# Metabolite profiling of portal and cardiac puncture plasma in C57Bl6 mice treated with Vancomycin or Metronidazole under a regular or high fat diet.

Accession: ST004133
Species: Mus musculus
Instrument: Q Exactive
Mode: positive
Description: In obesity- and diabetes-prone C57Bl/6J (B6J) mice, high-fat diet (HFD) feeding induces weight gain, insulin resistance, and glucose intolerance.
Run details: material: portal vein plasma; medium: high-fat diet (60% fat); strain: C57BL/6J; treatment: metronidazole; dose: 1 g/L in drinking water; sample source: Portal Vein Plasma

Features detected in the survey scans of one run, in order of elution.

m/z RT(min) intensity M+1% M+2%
188.066 3.57 4.8e5 - -
114.054 3.57 4.7e5 - -
79.021 3.58 4.3e5 - -
211.070 3.58 2.9e5 - -
181.032 3.59 4.9e5 - -
281.194 3.60 1.9e5 - -
116.045 3.61 2.3e6 - -
131.533 3.62 2.3e5 - -
121.068 3.62 1.8e5 - -
111.020 3.62 1.7e5 - -
157.071 3.62 2.1e5 - -
156.039 3.62 1.7e5 - -
214.084 3.63 1.6e5 - -
124.058 3.64 8.5e5 - -
131.056 3.64 2.6e5 - -
129.065 3.65 1.3e6 - -
250.986 3.66 3.6e5 - -
216.122 3.66 3.7e5 13 -
214.105 3.68 1.7e5 - -
306.135 3.68 1.8e5 - -
124.058 3.71 2.2e6 - -
726.141 3.71 2.9e5 41 38
218.137 3.71 2.3e5 - -
131.533 3.72 2.6e5 - -
147.076 3.72 1.8e6 - -
226.142 3.72 2.9e5 - -
247.091 3.73 1.3e6 - -
115.050 3.73 8.2e5 - -
158.080 3.73 2.4e5 - -
193.087 3.73 4.9e5 - -
275.104 3.74 2.4e5 - -
199.107 3.75 2.7e5 - -
74.096 3.75 9.7e5 - -
314.085 3.76 6.3e5 8 -
210.113 3.76 6.2e5 7 -
313.089 3.76 3.5e5 - -
123.050 3.76 2.1e5 - -
330.134 3.76 1.8e5 20 -
129.065 3.76 1.8e6 - -
130.049 3.76 1.5e6 - -
185.127 3.76 6.7e5 11 -
209.117 3.76 2.1e5 - -
209.137 3.82 7.7e5 - -
248.111 3.82 2.2e5 11 -
159.076 3.82 1.7e5 - -
173.077 3.82 1.6e5 - -
132.065 3.83 2.9e5 - -
168.122 3.83 6.9e5 - -
162.075 3.83 2.5e5 - -
90.054 3.83 2.0e5 - -
130.049 3.84 1.0e6 - -
133.085 3.85 2.6e5 8 -
176.089 3.87 4.2e5 - -
230.101 3.89 5.9e5 11 -
158.059 3.89 1.8e5 13 26
132.044 3.89 1.6e5 - -
162.054 3.91 2.8e5 - -
212.091 3.91 2.1e5 - -
89.059 3.93 2.3e5 - -
86.060 3.94 2.1e5 - -
480.275 3.96 7.8e5 30 -
498.285 3.97 8.7e5 30 -
448.334 3.97 2.1e5 52 -
756.556 3.97 1.7e5 31 -
214.084 4.00 1.6e5 - -
121.039 4.00 4.6e5 7 -
755.553 4.00 3.2e5 - -
146.059 4.00 2.2e6 11 -
139.049 4.00 1.1e6 - -
284.205 4.01 2.1e5 14 -
267.178 4.01 4.4e5 15 -
250.092 4.04 7.9e5 - -
285.088 4.05 1.5e5 - -
107.052 4.06 1.9e5 - -
202.106 4.08 2.7e5 - -
205.106 4.08 1.7e5 - -
74.096 4.08 1.3e6 - -
116.053 4.08 1.3e6 - -
115.044 4.08 1.7e5 - -
169.085 4.09 1.7e5 - -
171.101 4.09 1.6e5 - -
130.049 4.09 1.2e6 7 -
476.838 4.09 8.7e5 - -
172.096 4.09 2.2e5 - -
191.090 4.09 1.6e5 - -
188.073 4.10 8.0e5 - -
190.106 4.10 7.9e5 - -
189.061 4.10 3.9e5 - -
183.075 4.10 3.2e5 - -
679.121 4.10 2.6e5 42 32
278.104 4.10 1.6e5 - -
194.047 4.10 1.3e6 8 -
178.052 4.10 3.4e5 - -
104.045 4.10 2.4e5 - -
187.095 4.10 2.2e5 - -
223.116 4.10 2.2e5 - -
617.174 4.11 1.7e5 - -
342.225 4.11 2.0e5 - -
116.053 4.12 2.3e6 2 -
669.174 4.12 3.8e5 37 -
